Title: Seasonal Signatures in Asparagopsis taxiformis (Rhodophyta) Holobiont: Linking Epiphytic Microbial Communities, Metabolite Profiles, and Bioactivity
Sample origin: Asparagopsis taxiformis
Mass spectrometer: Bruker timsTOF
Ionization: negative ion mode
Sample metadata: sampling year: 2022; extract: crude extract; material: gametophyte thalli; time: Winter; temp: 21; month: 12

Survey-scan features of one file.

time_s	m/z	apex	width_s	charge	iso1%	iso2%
596	496.2825	4.5e3	16	-	-	-
596	556.3018	3.5e3	16	-	-	-
596	521.3284	3.2e3	7	-	-	-
596	405.0376	2.9e3	15	-	-	-
596	680.3185	2.9e3	16	-	-	-
596	488.2579	2.8e3	11	-	-	-
596	536.2939	2.2e3	7	-	-	-
596	475.3228	1.4e3	7	-	-	-
597	476.2760	4.2e3	16	-	-	-
597	666.3027	3.5e3	16	-	-	-
597	332.2967	3.4e3	16	-	-	-
597	297.2796	1.9e3	11	-	-	-
599	642.4780	1.3e3	11	-	-	-
599	236.1059	1.3e3	22	-	-	-
605	589.4519	4.0e3	8	-	-	-
605	481.3030	2.0e3	119	-	-	-
605	704.5713	1.7e3	24	-	-	-
605	285.1266	1.5e3	17	-	-	-
607	627.2750	4.0e3	13	-	-	-
607	555.2674	2.7e3	118	1	51	-
607	603.4671	2.2e3	20	-	-	-
608	373.0460	3.4e3	8	-	-	-
608	653.5111	3.3e3	9	-	-	-
610	807.5278	2.7e3	11	-	-	-
610	583.8826	1.8e3	17	-	-	-
610	853.5325	1.8e3	9	-	-	-
610	550.4480	1.5e3	9	-	-	-
610	199.1706	1.2e3	9	-	-	-
612	538.4486	3.4e3	13	-	-	-
612	643.4632	3.0e3	11	-	-	-
614	359.0157	2.9e3	14	-	-	-
614	700.2903	2.7e3	7	-	-	-
614	378.2966	1.4e3	35	-	-	-
616	218.8312	3.8e3	74	-	-	-
616	441.2634	3.7e3	40	-	-	-
616	328.2863	3.1e3	9	-	-	-
616	126.9361	1.8e3	44	-	-	-
618	124.9245	2.7e3	89	-	-	-
618	771.5188	2.5e3	22	-	-	-
618	126.9221	2.2e3	120	-	-	-
618	953.5959	1.4e3	11	-	-	-
619	977.6421	3.5e3	15	1	57	-
619	452.2947	3.3e3	118	-	-	-
619	311.2952	3.0e3	14	-	-	-
619	631.4620	2.8e3	13	-	-	-
619	963.6262	2.6e3	20	1	74	-
621	365.2655	3.1e3	44	-	-	-
621	262.8222	1.2e3	29	-	-	-
623	236.1062	1.3e3	22	-	-	-
623	772.5211	1.2e3	7	-	-	-
625	847.5612	4.2e3	6	-	-	-
625	815.5450	2.9e3	20	1	48	-
625	733.5027	1.8e3	13	-	-	-
627	677.2821	1.7e3	20	-	-	-
627	367.2626	1.3e3	26	-	-	-
629	351.2033	4.2e3	126	-	-	-
629	118.9184	3.5e3	125	-	-	-
629	391.0218	2.7e3	13	-	-	-
629	363.1852	1.8e3	88	-	-	-
629	678.2784	1.6e3	20	-	-	-
629	476.2764	1.6e3	8	-	-	-
629	720.3190	1.6e3	13	-	-	-
630	182.9888	4.4e3	131	-	-	-
630	297.0477	3.6e3	9	-	-	-
630	813.5343	2.8e3	9	-	-	-
630	577.4047	2.0e3	15	-	-	-
630	332.2960	1.8e3	9	-	-	-
630	496.2834	1.8e3	9	-	-	-
630	625.3980	1.4e3	38	-	-	-
630	853.5321	1.3e3	8	-	-	-
632	679.2764	2.5e3	108	1	57	-
632	759.5185	2.0e3	18	-	-	-
634	927.3525	2.8e3	17	-	-	-
634	941.3692	2.0e3	13	-	-	-
634	294.1794	1.6e3	17	-	-	-
634	917.3238	1.2e3	13	-	-	-
634	487.3658	1.1e3	13	-	-	-
636	682.3344	4.1e3	13	-	-	-
636	851.5522	4.0e3	28	1	52	-
636	865.4655	3.6e3	7	-	-	-
636	750.3047	3.1e3	13	-	-	-
636	867.4635	2.8e3	9	-	-	-
636	345.2845	2.1e3	17	-	-	-
636	144.9649	2.0e3	176	-	-	-
636	872.4618	1.3e3	7	-	-	-
636	597.8979	1.3e3	7	-	-	-
638	833.6775	3.5e3	82	-	-	-
638	214.8353	3.3e3	72	-	-	-
638	791.5309	3.2e3	26	1	56	-
638	838.5405	3.0e3	28	-	-	-
638	827.5072	2.6e3	33	-	-	-
638	837.5715	2.0e3	32	-	-	-
638	418.3436	1.7e3	50	-	-	-
638	423.4212	1.6e3	42	-	-	-
638	287.2232	1.5e3	76	-	-	-
638	540.3291	1.3e3	17	-	-	-
640	841.5108	4.5e3	7	-	-	-
640	664.4906	3.8e3	99	-	-	-
640	710.2651	3.6e3	32	-	-	-
640	359.0633	3.4e3	9	-	-	-
640	855.5288	3.3e3	7	-	-	-
640	665.4921	3.2e3	35	-	-	-
640	792.5002	2.0e3	13	-	-	-
640	130.9443	1.6e3	28	-	-	-
640	343.2679	1.5e3	15	-	-	-
641	805.5183	4.2e3	15	1	50	63
641	435.8480	4.1e3	9	-	-	-
641	977.3690	3.6e3	15	-	-	-
641	403.3252	3.5e3	90	-	-	-
641	991.3843	3.1e3	15	1	48	-
641	835.5212	2.3e3	7	-	-	-
641	174.8411	2.2e3	73	-	-	-
641	967.3395	2.0e3	11	-	-	-
641	979.3687	1.5e3	13	-	-	-
641	747.5430	1.4e3	13	-	-	-
641	931.3618	1.2e3	13	-	-	-
643	623.4536	4.7e3	6	-	-	-
643	789.5247	1.6e3	13	-	-	-
643	487.2691	1.3e3	15	-	-	-
645	100.9337	3.1e3	128	-	-	-
645	726.2601	2.5e3	17	-	-	-
645	708.2515	2.4e3	17	-	-	-
645	561.4387	2.2e3	67	-	-	-
645	725.4543	1.9e3	40	-	-	-
645	480.3073	1.2e3	9	-	-	-
647	801.5727	4.1e3	22	1	57	-
647	221.1548	3.4e3	17	-	-	-
647	341.0051	3.2e3	13	-	-	-
647	196.9106	2.3e3	81	-	-	-
647	615.3618	1.7e3	30	-	-	-
647	834.6789	1.5e3	9	-	-	-
647	325.1853	1.2e3	15	-	-	-
647	605.4789	1.1e3	9	-	-	-
649	279.8130	1.9e3	33	-	-	-
649	196.8430	1.9e3	37	-	-	-
649	645.5142	1.5e3	60	-	-	-
651	935.4092	4.6e3	9	1	42	-
651	727.4544	3.1e3	8	-	-	-
651	529.4632	3.0e3	22	-	-	-
651	491.3234	2.4e3	9	-	-	-
651	777.5306	1.7e3	8	-	-	-
651	949.4663	1.6e3	8	-	-	-
651	973.5114	1.6e3	13	-	-	-
651	199.1704	1.5e3	30	-	-	-
653	525.3109	4.2e3	104	-	-	-
653	172.9581	3.7e3	39	-	-	-
653	232.9247	3.0e3	9	-	-	-
653	467.2325	2.9e3	57	-	-	-
653	959.4959	2.3e3	21	1	65	-
653	311.1179	2.0e3	88	-	-	-
653	963.6247	1.9e3	19	-	-	-
653	171.1389	1.6e3	39	-	-	-
653	977.6419	1.4e3	11	-	-	-
655	701.5427	4.3e3	53	-	-	-
655	669.4095	3.3e3	13	-	-	-
655	828.5410	2.3e3	11	-	-	-
655	550.3861	2.1e3	95	-	-	-
655	773.6325	1.8e3	47	-	-	-
655	599.3691	1.6e3	42	-	-	-
655	198.8401	1.5e3	15	-	-	-
655	539.3917	1.4e3	23	-	-	-
655	677.2771	1.3e3	15	-	-	-
656	239.0602	4.5e3	8	-	-	-
656	798.5519	3.0e3	8	-	-	-
656	807.4812	3.0e3	11	-	-	-
656	555.3101	2.9e3	40	1	42	-
656	170.8452	2.4e3	61	-	-	-
656	531.3738	1.5e3	28	-	-	-
656	343.2681	1.5e3	18	-	-	-
656	527.4472	1.5e3	25	-	-	-
656	591.4315	1.5e3	47	-	-	-
656	705.0346	1.4e3	9	-	-	-
658	860.5014	4.6e3	8	-	-	-
658	313.0787	4.6e3	8	-	-	-
658	537.3939	3.2e3	47	-	-	-
658	539.3266	3.1e3	51	-	-	-
658	121.0296	2.6e3	32	-	-	-
658	611.3841	2.3e3	61	-	-	-
658	755.4277	2.0e3	31	-	-	-
658	124.9915	2.0e3	32	-	-	-
658	631.2902	2.0e3	32	-	-	-
658	526.3132	1.9e3	89	-	-	-
658	719.6066	1.8e3	13	-	-	-
658	738.2202	1.6e3	8	-	-	-
658	115.0401	1.6e3	13	-	-	-
658	511.2601	1.6e3	46	-	-	-
658	804.5005	1.6e3	19	-	-	-
658	712.2626	1.5e3	14	-	-	-
658	851.5095	1.4e3	16	-	-	-
658	265.1482	1.3e3	28	-	-	-
658	605.4463	1.3e3	22	-	-	-
658	236.1054	1.2e3	24	-	-	-
660	638.2877	4.7e3	16	1	34	28
660	717.5649	4.2e3	7	1	57	-
660	172.8432	4.1e3	79	-	-	-
660	755.5274	3.5e3	33	1	59	50
660	799.5562	3.5e3	24	-	-	-
660	719.5510	3.4e3	24	1	50	-
660	357.3199	3.2e3	42	-	-	-
660	479.3055	2.9e3	62	-	-	-
660	702.5448	2.8e3	46	1	72	-
660	647.3065	2.8e3	26	-	-	-
660	117.9288	2.6e3	60	-	-	-
660	657.3350	2.5e3	44	1	60	-
660	845.6367	2.5e3	44	1	71	-
660	585.3603	2.3e3	63	-	-	-
660	383.1749	2.2e3	103	-	-	-
660	174.0774	2.2e3	26	-	-	-
660	187.8771	2.2e3	46	-	-	-
660	865.4648	2.1e3	21	-	-	-
660	455.2719	2.0e3	60	-	-	-
660	669.6042	1.8e3	37	-	-	-
660	740.2173	1.8e3	11	-	-	-
660	171.1028	1.7e3	45	-	-	-
660	840.5920	1.7e3	19	-	-	-
660	839.5453	1.7e3	32	-	-	-
660	705.4698	1.6e3	11	-	-	-
660	763.5133	1.6e3	16	-	-	-
660	601.3552	1.3e3	27	-	-	-
660	680.3172	1.2e3	27	-	-	-
662	729.6258	4.7e3	48	1	58	29
662	755.4968	4.5e3	6	-	-	-
662	880.5526	4.4e3	26	-	-	-
662	419.1516	4.1e3	29	1	32	50
662	871.4577	4.0e3	19	1	53	-
662	723.4995	3.9e3	30	1	56	36
662	241.0749	3.8e3	66	-	-	-
662	221.0674	3.5e3	64	-	-	-
662	759.6178	3.4e3	57	1	66	-
662	515.2817	3.3e3	31	-	-	-
662	691.5806	3.3e3	74	-	-	-
662	724.4568	2.9e3	88	-	-	-
662	443.1419	2.8e3	49	-	-	-
662	919.4605	2.7e3	15	1	52	-
662	553.3118	2.6e3	45	-	-	-
662	765.5558	2.4e3	44	-	-	-
662	633.2880	2.3e3	40	-	-	-
662	917.4623	2.3e3	18	-	-	-
662	141.0171	2.1e3	52	-	-	-
662	813.5727	2.0e3	26	-	-	-
662	732.3306	2.0e3	21	-	-	-
662	840.4783	2.0e3	25	-	-	-
662	909.4323	1.9e3	21	-	-	-
662	517.2827	1.9e3	55	-	-	-
662	129.0558	1.8e3	63	-	-	-
662	718.6088	1.8e3	21	-	-	-
662	228.8332	1.7e3	81	-	-	-
662	779.5727	1.7e3	49	-	-	-
662	864.5223	1.6e3	12	-	-	-
662	290.7762	1.3e3	24	-	-	-
664	417.3407	4.6e3	64	-	-	-
664	873.4567	4.4e3	19	1	50	-
664	288.7790	4.1e3	37	-	-	-
664	678.6043	3.2e3	24	1	61	-
664	737.4700	3.1e3	54	1	55	-
664	731.4380	3.0e3	26	1	65	-
664	689.5040	2.9e3	14	-	-	-
664	735.5272	2.8e3	65	1	68	-
664	299.0449	2.8e3	74	-	-	-
664	822.5413	2.3e3	11	-	-	-
664	103.0038	2.2e3	56	-	-	-
664	907.4334	2.1e3	16	-	-	-
664	487.2689	1.7e3	23	-	-	-
664	746.3465	1.7e3	16	-	-	-
664	708.5803	1.4e3	12	-	-	-
664	749.5402	1.3e3	9	-	-	-
664	538.3961	1.3e3	14	-	-	-
665	578.4793	4.0e3	10	1	44	-
665	709.4067	3.6e3	5	-	-	-
665	485.2716	3.3e3	56	-	-	-
665	614.3584	3.2e3	26	1	52	-
665	501.4163	3.0e3	66	-	-	-
665	127.0015	2.7e3	56	-	-	-
665	367.1627	2.5e3	82	-	-	-
665	850.5069	2.2e3	25	-	-	-
665	815.5471	2.1e3	23	-	-	-
665	536.3819	1.9e3	26	-	-	-
665	365.2189	1.9e3	39	-	-	-
665	237.0989	1.7e3	51	-	-	-
665	800.5582	1.7e3	20	-	-	-
665	714.5800	1.6e3	18	-	-	-
665	779.5054	1.5e3	12	-	-	-
665	596.3787	1.3e3	34	-	-	-
666	454.2736	4.3e3	79	-	-	-
666	253.0934	2.8e3	65	-	-	-
666	785.3885	2.3e3	5	-	-	-
666	773.3628	1.7e3	13	-	-	-
666	199.1708	1.6e3	19	-	-	-
666	477.3882	1.2e3	32	-	-	-
668	300.2553	3.7e3	5	-	-	-
668	855.5467	3.5e3	5	-	-	-
668	835.5214	1.7e3	5	-	-	-
668	711.4214	1.7e3	5	-	-	-
669	564.3439	4.5e3	6	-	-	-
669	1044.4170	1.6e3	7	-	-	-
669	332.7283	1.4e3	11	-	-	-
671	1029.3988	3.8e3	10	-	-	-
671	688.2692	2.8e3	6	-	-	-
671	1031.3995	2.4e3	14	-	-	-
671	1019.3702	2.3e3	14	1	54	72
671	839.5488	1.2e3	8	-	-	-
672	139.0214	3.7e3	6	-	-	-
672	359.0152	2.9e3	5	-	-	-
672	638.3064	1.7e3	5	-	-	-
672	130.9442	1.6e3	20	-	-	-
675	702.3042	2.4e3	35	-	-	-
675	320.9978	1.6e3	10	-	-	-
677	481.3325	4.4e3	6	-	-	-
677	475.2931	2.6e3	5	-	-	-
678	473.2960	3.5e3	6	-	-	-
678	484.3296	3.1e3	5	-	-	-
678	485.3214	2.8e3	6	-	-	-
678	519.3267	2.5e3	5	-	-	-
678	497.3402	2.4e3	6	-	-	-
678	221.1549	1.2e3	9	-	-	-
683	496.2821	2.2e3	12	-	-	-
683	708.2557	1.9e3	9	-	-	-
683	960.4990	1.8e3	16	-	-	-
683	136.8923	1.1e3	10	-	-	-
684	640.3012	3.7e3	7	-	-	-
684	949.4669	2.9e3	32	1	48	-
684	391.0218	2.0e3	7	-	-	-
686	476.2764	2.6e3	10	-	-	-
686	787.5517	1.8e3	6	-	-	-
686	703.3004	1.5e3	6	-	-	-
687	959.4961	3.2e3	18	-	-	-
689	973.5118	3.0e3	24	1	52	-
690	483.3250	4.7e3	7	-	-	-
690	951.4678	1.5e3	10	-	-	-
691	640.4717	3.2e3	8	-	-	-
691	604.4955	2.2e3	6	-	-	-
692	720.2956	3.7e3	8	1	32	-
692	461.3635	3.0e3	8	-	-	-
692	328.2862	2.0e3	5	-	-	-
693	973.5655	4.2e3	11	1	58	47
697	566.4796	3.9e3	11	1	38	-
697	287.2233	1.6e3	16	-	-	-
699	234.9210	1.5e3	10	-	-	-
700	154.9475	3.5e3	45	-	-	-
700	374.8602	2.3e3	9	-	-	-
700	100.9678	2.1e3	17	-	-	-
700	298.8792	2.1e3	8	-	-	-
700	290.9035	1.3e3	9	-	-	-
701	318.8856	4.8e3	8	-	-	-
701	178.9452	4.2e3	14	-	-	-
701	118.9244	1.7e3	9	-	-	-
701	300.8753	1.4e3	7	-	-	-
702	376.8562	4.3e3	10	-	-	-
702	240.9085	4.2e3	13	-	-	-
702	378.8526	3.0e3	9	-	-	-
702	320.8812	1.9e3	8	-	-	-
702	156.9435	1.3e3	12	-	-	-
702	380.8482	1.3e3	4	-	-	-
703	180.9410	2.9e3	12	-	-	-
703	239.9122	2.6e3	13	-	-	-
703	316.8897	2.1e3	13	-	-	-
703	314.8942	2.1e3	13	-	-	-
703	174.9539	1.8e3	15	-	-	-
703	382.8401	1.6e3	8	-	-	-
704	134.8948	4.1e3	24	-	-	-
704	176.9495	3.3e3	19	-	-	-
704	158.9390	1.8e3	10	-	-	-
704	184.8639	1.6e3	10	-	-	-
705	136.8919	1.8e3	8	-	-	-
705	384.8359	1.1e3	8	-	-	-
707	276.8751	2.6e3	15	-	-	-
711	180.9264	2.1e3	17	-	-	-
714	354.8598	1.9e3	19	-	-	-
714	248.8954	1.4e3	14	-	-	-
715	246.8987	4.4e3	19	-	-	-
716	116.9726	1.7e3	19	-	-	-
716	188.9057	1.7e3	34	-	-	-
716	288.8882	1.6e3	15	-	-	-
717	118.9518	4.6e3	22	-	-	-
717	286.8912	3.7e3	21	-	-	-
717	458.8279	2.3e3	62	-	-	-
718	392.8570	3.5e3	31	-	-	-
723	120.9488	1.8e3	14	-	-	-
723	240.8710	1.7e3	11	-	-	-
723	226.8301	1.2e3	11	-	-	-
724	310.8781	3.9e3	50	-	-	-
724	145.9710	1.3e3	23	-	-	-
724	372.8669	1.2e3	8	-	-	-
725	693.7642	2.2e3	18	-	-	-
725	381.8746	2.1e3	31	-	-	-
725	652.7898	1.9e3	22	-	-	-
727	244.9062	3.0e3	57	-	-	-
727	732.7539	1.8e3	17	-	-	-
727	414.8648	1.5e3	15	-	-	-
727	362.8904	1.4e3	9	-	-	-
727	648.7692	1.4e3	17	-	-	-
727	361.8826	1.3e3	14	-	-	-
727	852.7157	1.2e3	8	-	-	-
727	520.8271	1.2e3	13	-	-	-
728	587.7996	2.9e3	20	-	-	-
728	540.8215	2.7e3	30	-	-	-
728	114.9343	2.6e3	42	-	-	-
728	628.7715	2.6e3	30	-	-	-
728	204.9709	2.1e3	119	-	-	-
728	567.8031	1.7e3	22	-	-	-
